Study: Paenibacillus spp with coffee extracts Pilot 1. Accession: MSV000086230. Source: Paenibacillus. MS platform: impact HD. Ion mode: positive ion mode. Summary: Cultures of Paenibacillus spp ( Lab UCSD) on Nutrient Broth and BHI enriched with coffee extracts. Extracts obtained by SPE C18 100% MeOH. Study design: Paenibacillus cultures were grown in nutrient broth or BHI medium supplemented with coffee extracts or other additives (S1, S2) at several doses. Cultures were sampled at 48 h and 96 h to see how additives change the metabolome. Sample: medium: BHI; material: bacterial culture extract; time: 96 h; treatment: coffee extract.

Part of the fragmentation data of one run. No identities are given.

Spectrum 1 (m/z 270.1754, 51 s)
270.1752; 13,
253.1488; 3,
225.1467; 2,
213.1265; 2,
212.1247; 8,
211.1216; 100,
210.1375; 5,
184.1275; 6,
183.1240; 91,
182.1395; 3,
175.0924; 2,
167.0980; 2,
166.0948; 17,
165.1125; 2,
157.0766; 2,
154.0457; 2,
141.0718; 21,
138.0962; 15,
130.9681; 2,
129.0691; 4,
127.0528; 2,
120.0465; 2,
116.9504; 6,
113.0728; 12,
112.9987; 2,
112.0514; 2,
110.0251; 6,
99.0254; 1,
98.9375; 6,
98.0222; 32,
86.0547; 3,
85.0001; 2,
84.0404; 3,
84.0030; 2,
70.0198; 3

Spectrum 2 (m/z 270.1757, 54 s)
270.1740; 11,
253.1433; 2,
212.1238; 5,
211.1210; 100,
210.1461; 4,
184.1260; 8,
183.1233; 62,
182.1409; 3,
168.9032; 2,
167.8966; 2,
166.0949; 14,
165.1114; 2,
155.1233; 2,
155.0523; 3,
141.0716; 13,
139.1024; 2,
138.0962; 11,
136.0550; 2,
134.9641; 2,
129.0703; 3,
116.9510; 6,
113.0720; 7,
110.0247; 4,
98.9368; 12,
98.0215; 31,
97.0384; 2,
86.0555; 4

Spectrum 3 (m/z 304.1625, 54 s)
304.1628; 17,
287.1367; 5,
246.1126; 17,
245.1084; 100,
244.1263; 6,
218.1187; 5,
217.1115; 54,
216.1260; 3,
201.0249; 3,
200.0829; 18,
176.0636; 3,
175.0592; 14,
173.0854; 3,
173.0682; 3,
172.0848; 14,
156.0486; 8,
150.9414; 5,
145.0704; 5,
144.0479; 3,
130.0330; 6,
129.0687; 3,
122.0441; 5,
120.0469; 29,
112.0500; 3,
98.9379; 7,
98.0215; 24,
91.0139; 5,
70.0215; 3

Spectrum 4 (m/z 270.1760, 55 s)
270.1765; 11,
253.1461; 5,
212.1254; 9,
211.1208; 100,
185.1296; 3,
183.1233; 78,
166.0937; 20,
165.1097; 4,
156.0465; 3,
155.1246; 3,
155.0497; 6,
152.9835; 3,
141.0726; 13,
140.0497; 3,
138.0973; 12,
134.9633; 3,
127.0529; 3,
116.9509; 4,
113.0711; 15,
110.0255; 8,
98.9377; 8,
98.0216; 34,
86.0567; 7,
70.0233; 3

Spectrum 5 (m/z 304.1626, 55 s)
304.1624; 10,
246.1113; 18,
245.1095; 100,
218.1169; 7,
217.1115; 69,
200.0834; 32,
175.0635; 19,
172.0847; 10,
154.0435; 7,
147.0591; 5,
136.0416; 4,
129.0680; 5,
127.0507; 5,
125.0356; 4,
120.0458; 25,
100.0375; 5,
98.9368; 8,
98.0225; 29,
91.0139; 13,
86.0550; 15,
86.0207; 6,
70.0207; 5

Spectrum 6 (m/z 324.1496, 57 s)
301.0378; 3,
292.1472; 5,
287.0158; 2,
283.0230; 3,
273.1230; 8,
272.1186; 100,
271.1376; 6,
269.1450; 4,
255.0920; 7,
244.1204; 4,
230.1380; 2,
229.1350; 6,
227.0925; 5,
214.0651; 2,
213.0644; 9,
212.0782; 3,
210.0666; 7,
201.0614; 2,
200.1270; 17,
195.0586; 4,
183.1248; 2,
183.0992; 5,
178.0631; 9,
169.0618; 5,
155.0578; 6,
140.0518; 2,
139.0643; 2,
129.0692; 2,
120.0468; 11,
116.9509; 3,
114.0671; 2,
112.0524; 3,
104.9553; 3,
98.9382; 4,
86.0540; 2,
70.0210; 10

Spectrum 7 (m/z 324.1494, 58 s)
301.0330; 4,
292.1484; 3,
277.1196; 3,
273.1230; 8,
272.1189; 100,
271.1294; 5,
269.1441; 4,
255.0913; 4,
254.1057; 4,
244.1227; 4,
229.1330; 5,
227.0956; 4,
219.1301; 5,
213.0644; 12,
212.0790; 4,
210.0677; 3,
200.1248; 11,
199.0494; 3,
195.0568; 10,
183.1213; 7,
183.0995; 4,
179.0602; 3,
178.0637; 7,
175.0923; 3,
174.1080; 5,
169.0685; 3,
157.0794; 5,
155.0574; 6,
134.9656; 3,
132.0526; 3,
127.0524; 3,
121.0503; 5,
120.0469; 20,
112.0499; 6,
98.9370; 8,
70.0216; 11

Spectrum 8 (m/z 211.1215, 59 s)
211.1202; 42,
183.1230; 29,
167.0972; 5,
155.1246; 7,
155.0518; 7,
154.0444; 100,
153.0362; 11,
150.9411; 6,
142.9223; 5,
140.1113; 5,
139.1008; 4,
138.0962; 74,
137.0380; 14,
132.9262; 13,
130.9284; 6,
127.0527; 5,
126.0460; 5,
125.0349; 4,
115.0581; 5,
114.0558; 34,
110.0329; 5,
98.0214; 38,
96.0422; 5,
95.0227; 5,
86.0554; 15,
84.0397; 7,
72.8927; 7,
71.9991; 7,
70.0210; 69

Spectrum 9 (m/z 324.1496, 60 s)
303.0476; 5,
301.0373; 10,
283.0214; 5,
273.1246; 14,
272.1185; 100,
271.1342; 4,
269.1437; 8,
261.0381; 8,
259.0176; 4,
255.0919; 6,
243.0239; 8,
229.1342; 10,
227.0927; 4,
213.0655; 19,
211.9762; 4,
210.0650; 7,
200.1273; 19,
194.0647; 4,
183.1254; 11,
183.0980; 14,
178.0646; 7,
175.0843; 4,
169.0693; 7,
164.0611; 3,
155.0509; 7,
153.0696; 4,
153.0367; 4,
130.9860; 3,
129.0687; 4,
125.0750; 4,
121.0496; 5,
120.0455; 20,
116.9518; 7,
112.0512; 14,
98.9400; 10,
70.0219; 13

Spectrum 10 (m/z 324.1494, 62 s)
319.1071; 7,
303.0681; 11,
303.0526; 10,
301.0346; 26,
292.1504; 15,
283.0210; 15,
273.1204; 17,
272.1190; 100,
271.1341; 8,
269.1451; 10,
257.0387; 8,
255.0920; 16,
255.0229; 6,
241.0077; 11,
229.1338; 5,
213.0999; 6,
213.0648; 14,
200.1266; 22,
195.0562; 13,
184.0931; 11,
183.1224; 8,
183.0933; 8,
182.0771; 6,
178.0631; 13,
174.1075; 10,
169.0677; 8,
164.0630; 8,
155.0555; 11,
129.0714; 6,
120.0469; 17,
116.9496; 10,
98.9373; 12,
70.0215; 22

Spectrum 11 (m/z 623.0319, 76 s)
623.0316; 88,
558.0146; 33,
541.0052; 11,
540.0035; 100,
478.9846; 5,
477.9844; 38,
475.9887; 25,
457.9784; 7,
455.9814; 20,
415.9650; 16,
413.9694; 15,
411.9725; 4,
395.9595; 5,
393.9619; 25,
391.9664; 3,
373.9537; 5,
353.9434; 5,
351.9489; 10,
349.9525; 4,
333.9384; 4,
331.9415; 13,
329.9460; 5,
311.9347; 4,
291.9225; 4,
290.9124; 4,
289.9283; 6,
287.9316; 4,
274.9164; 3,
269.9197; 5,
245.9177; 4,
125.9580; 5

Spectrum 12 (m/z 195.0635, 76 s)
195.0634; 33,
169.1070; 4,
155.9451; 2,
154.0447; 11,
153.0359; 2,
152.0781; 1,
150.9390; 15,
148.9448; 1,
142.9226; 6,
141.1072; 2,
139.0374; 5,
138.0348; 100,
136.0170; 1,
132.9259; 20,
129.9637; 1,
127.0533; 1,
124.0777; 6,
124.0139; 1,
123.0089; 20,
114.9122; 2,
111.9496; 3,
111.0406; 2,
110.0351; 31,
109.0033; 5,
98.9366; 2,
98.0224; 3,
83.0193; 8,
82.0115; 2,
81.0037; 2,
72.8932; 5,
72.0378; 4,
70.9139; 5,
70.0219; 5
